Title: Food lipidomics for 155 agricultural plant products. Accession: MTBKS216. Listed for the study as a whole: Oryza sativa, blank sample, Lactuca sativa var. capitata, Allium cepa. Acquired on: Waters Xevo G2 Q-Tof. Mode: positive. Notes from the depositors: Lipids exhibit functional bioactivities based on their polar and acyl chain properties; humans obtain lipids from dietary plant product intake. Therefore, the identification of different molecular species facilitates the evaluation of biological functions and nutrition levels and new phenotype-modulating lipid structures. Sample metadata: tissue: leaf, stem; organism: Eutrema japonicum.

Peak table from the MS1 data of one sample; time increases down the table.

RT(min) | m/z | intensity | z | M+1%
9.81 | 932.865 | 5.7e2 | 1 | 61
9.81 | 183.149 | 5.7e2 | - | -
9.81 | 982.851 | 3.9e2 | - | -
9.81 | 199.170 | 3.7e2 | - | -
9.81 | 1023.916 | 3.4e2 | - | -
9.81 | 756.544 | 5.4e2 | - | -
9.83 | 207.160 | 4.0e2 | - | -
9.83 | 1024.910 | 3.5e2 | - | -
9.83 | 998.892 | 3.5e2 | - | -
9.83 | 128.107 | 5.7e2 | - | -
9.83 | 688.478 | 1.0e3 | - | -
9.83 | 715.499 | 3.5e2 | - | -
9.83 | 158.154 | 3.0e2 | - | -
9.84 | 971.893 | 4.2e2 | - | -
9.84 | 251.184 | 2.9e2 | - | -
9.84 | 997.903 | 7.2e2 | - | -
9.84 | 171.149 | 5.0e2 | - | -
9.84 | 114.090 | 2.9e2 | - | -
9.85 | 125.108 | 7.0e2 | - | -
9.86 | 139.125 | 5.2e2 | - | -
9.86 | 716.516 | 3.7e2 | - | -
9.86 | 997.887 | 6.2e2 | - | -
9.86 | 170.123 | 5.5e2 | - | -
9.86 | 782.581 | 5.3e2 | - | -
9.86 | 219.176 | 3.9e2 | - | -
9.86 | 715.519 | 3.6e2 | - | -
9.86 | 1009.885 | 3.0e2 | - | -
9.86 | 1024.932 | 2.8e2 | - | -
9.87 | 167.033 | 3.6e2 | - | -
9.87 | 711.483 | 3.2e2 | - | -
9.87 | 170.133 | 9.9e2 | - | -
9.87 | 301.219 | 4.8e2 | - | -
9.88 | 714.497 | 9.5e2 | - | -
9.88 | 712.476 | 3.1e2 | - | -
9.88 | 1010.904 | 4.8e2 | - | -
9.88 | 111.091 | 4.0e2 | - | -
9.88 | 338.338 | 3.2e2 | - | -
9.89 | 690.489 | 3.4e2 | - | -
9.89 | 872.581 | 3.2e2 | - | -
9.89 | 693.439 | 4.9e2 | - | -
9.89 | 893.540 | 3.2e2 | - | -
9.90 | 427.374 | 5.6e2 | - | -
9.90 | 958.878 | 5.4e2 | - | -
9.90 | 671.458 | 4.6e2 | - | -
9.90 | 997.902 | 4.1e2 | - | -
9.90 | 1008.890 | 5.8e2 | - | -
9.91 | 798.768 | 3.3e2 | - | -
9.91 | 756.714 | 1.1e3 | - | -
9.91 | 710.459 | 5.4e2 | - | -
9.91 | 338.347 | 3.5e2 | - | -
9.91 | 696.662 | 3.5e2 | 1 | 53
9.91 | 1502.422 | 2.9e2 | - | -
9.92 | 797.749 | 4.0e2 | - | -
9.92 | 984.897 | 5.5e2 | - | -
9.92 | 171.151 | 5.5e2 | - | -
9.93 | 872.561 | 6.4e2 | - | -
9.93 | 778.563 | 4.1e2 | - | -
9.93 | 985.907 | 6.2e2 | - | -
9.93 | 301.213 | 5.0e2 | - | -
9.93 | 1500.417 | 3.3e2 | - | -
9.93 | 697.456 | 5.0e2 | - | -
9.93 | 959.880 | 4.6e2 | - | -
9.93 | 279.162 | 4.2e2 | - | -
9.93 | 871.585 | 3.5e2 | - | -
9.93 | 715.511 | 2.8e2 | - | -
9.94 | 778.528 | 5.8e2 | - | -
9.94 | 690.502 | 3.3e2 | - | -
9.94 | 167.037 | 3.0e2 | - | -
9.94 | 147.932 | 9.8e2 | - | -
9.94 | 190.952 | 7.2e2 | - | -
9.94 | 139.119 | 5.1e2 | - | -
9.94 | 689.498 | 4.1e2 | - | -
9.94 | 782.564 | 3.7e2 | - | -
9.95 | 397.383 | 8.0e2 | - | -
9.95 | 125.112 | 3.8e2 | - | -
9.95 | 858.813 | 3.5e2 | - | -
9.96 | 1009.894 | 8.1e2 | - | -
9.96 | 688.489 | 8.7e2 | - | -
9.96 | 714.494 | 5.8e2 | - | -
9.96 | 207.162 | 4.2e2 | - | -
9.96 | 129.106 | 3.9e2 | - | -
9.96 | 392.280 | 3.6e2 | - | -
9.96 | 171.149 | 7.7e2 | - | -
9.96 | 872.573 | 4.0e2 | - | -
9.96 | 450.361 | 3.5e2 | - | -
9.96 | 155.111 | 3.4e2 | - | -
9.96 | 1438.461 | 3.2e2 | - | -
9.97 | 782.574 | 2.9e2 | - | -
9.97 | 1008.892 | 1.1e3 | - | -
9.97 | 756.716 | 6.4e2 | - | -
9.97 | 1025.912 | 4.5e2 | - | -
9.97 | 690.479 | 3.9e2 | - | -
9.98 | 149.932 | 1.1e3 | - | -
9.98 | 710.483 | 6.9e2 | - | -
9.98 | 142.123 | 3.2e2 | - | -
9.98 | 710.463 | 9.5e2 | - | -
9.98 | 169.136 | 7.7e2 | - | -
9.99 | 711.475 | 4.6e2 | - | -
9.99 | 1010.899 | 4.2e2 | - | -
9.99 | 715.439 | 3.1e2 | - | -
9.99 | 190.957 | 1.0e3 | - | -
9.99 | 712.491 | 4.9e2 | - | -
9.99 | 1036.928 | 4.1e2 | - | -
9.99 | 715.501 | 4.1e2 | - | -
10.00 | 427.377 | 4.8e2 | - | -
10.00 | 279.149 | 3.7e2 | - | -
10.00 | 111.089 | 3.6e2 | - | -
10.00 | 778.506 | 4.7e2 | - | -
10.00 | 894.839 | 3.4e2 | - | -
10.01 | 756.533 | 3.1e2 | - | -
10.02 | 693.442 | 3.2e2 | - | -
10.02 | 301.213 | 4.8e2 | - | -
10.03 | 715.512 | 3.9e2 | - | -
10.03 | 871.568 | 3.0e2 | 1 | 40
10.03 | 111.093 | 2.9e2 | - | -
10.04 | 824.767 | 3.2e2 | - | -
10.05 | 771.703 | 4.2e2 | - | -
10.05 | 716.509 | 4.9e2 | - | -
10.05 | 690.503 | 3.3e2 | - | -
10.06 | 958.872 | 3.5e2 | 1 | 39
10.06 | 155.120 | 5.8e2 | - | -
10.06 | 719.456 | 4.5e2 | - | -
10.06 | 151.126 | 3.5e2 | - | -
10.06 | 338.344 | 3.2e2 | - | -
10.06 | 710.468 | 7.7e2 | - | -
10.07 | 199.172 | 3.5e2 | - | -
10.07 | 756.546 | 4.9e2 | 1 | 37
10.07 | 301.220 | 4.3e2 | - | -
10.07 | 139.125 | 3.6e2 | - | -
10.07 | 871.583 | 2.9e2 | - | -
10.08 | 671.454 | 6.0e2 | - | -
10.08 | 813.792 | 4.9e2 | 1 | 66
10.08 | 1010.920 | 3.6e2 | 1 | 101
10.08 | 716.522 | 3.5e2 | - | -
10.09 | 125.107 | 4.4e2 | - | -
10.09 | 129.103 | 3.7e2 | - | -
10.09 | 171.146 | 3.6e2 | - | -
10.09 | 149.025 | 9.8e2 | - | -
10.09 | 427.377 | 4.9e2 | - | -
10.10 | 114.092 | 3.1e2 | - | -
10.10 | 279.159 | 3.6e2 | - | -
10.10 | 128.108 | 6.6e2 | - | -
10.11 | 958.895 | 3.5e2 | - | -
10.11 | 156.141 | 3.0e2 | - | -
10.11 | 887.833 | 3.1e2 | - | -
10.11 | 893.528 | 3.1e2 | - | -
10.12 | 188.962 | 6.6e2 | - | -
10.12 | 688.500 | 6.0e2 | - | -
10.12 | 1025.915 | 4.7e2 | - | -
10.12 | 840.772 | 4.1e2 | - | -
10.12 | 137.110 | 3.2e2 | - | -
10.12 | 986.914 | 4.6e2 | - | -
10.13 | 714.496 | 7.9e2 | - | -
10.13 | 151.126 | 3.6e2 | - | -
10.13 | 800.768 | 3.1e2 | - | -
10.13 | 139.127 | 3.0e2 | - | -
10.13 | 984.849 | 7.6e2 | - | -
10.13 | 427.383 | 5.9e2 | - | -
10.13 | 1011.878 | 5.3e2 | - | -
10.13 | 125.106 | 4.1e2 | - | -
10.13 | 450.360 | 3.5e2 | - | -
10.13 | 142.125 | 3.3e2 | - | -
10.14 | 958.875 | 3.4e2 | - | -
10.14 | 871.560 | 6.6e2 | - | -
10.15 | 183.145 | 5.2e2 | - | -
10.15 | 114.095 | 4.4e2 | - | -
10.15 | 188.958 | 1.0e3 | - | -
10.15 | 711.455 | 3.0e2 | - | -
10.16 | 754.722 | 4.9e2 | 1 | 27
10.16 | 167.032 | 3.6e2 | - | -
10.16 | 169.134 | 1.2e3 | - | -
10.16 | 392.287 | 5.0e2 | - | -
10.16 | 716.509 | 2.9e2 | - | -
10.16 | 813.783 | 8.7e2 | 1 | 41
10.16 | 778.523 | 5.7e2 | - | -
10.16 | 772.714 | 4.6e2 | - | -
10.16 | 125.109 | 4.3e2 | - | -
10.16 | 716.709 | 4.0e2 | - | -
10.17 | 850.793 | 4.2e2 | - | -
10.17 | 671.469 | 3.9e2 | - | -
10.17 | 689.504 | 3.4e2 | 1 | 68
10.17 | 712.494 | 3.2e2 | - | -
10.17 | 688.487 | 8.8e2 | - | -
10.17 | 710.480 | 4.8e2 | - | -
10.17 | 137.105 | 3.5e2 | - | -
10.18 | 886.828 | 7.3e2 | - | -
10.18 | 985.905 | 3.8e2 | - | -
10.18 | 392.284 | 3.6e2 | - | -
10.18 | 716.735 | 3.3e2 | - | -
10.18 | 909.848 | 4.5e2 | - | -
10.19 | 798.758 | 6.4e2 | - | -
10.19 | 901.836 | 3.7e2 | - | -
10.20 | 715.508 | 4.3e2 | - | -
10.20 | 886.808 | 3.8e2 | - | -
10.20 | 813.749 | 6.4e2 | - | -
10.20 | 695.454 | 3.0e2 | - | -
10.21 | 427.381 | 6.6e2 | - | -
10.21 | 908.855 | 5.5e2 | - | -
10.21 | 671.461 | 3.5e2 | - | -
10.21 | 688.478 | 6.5e2 | - | -
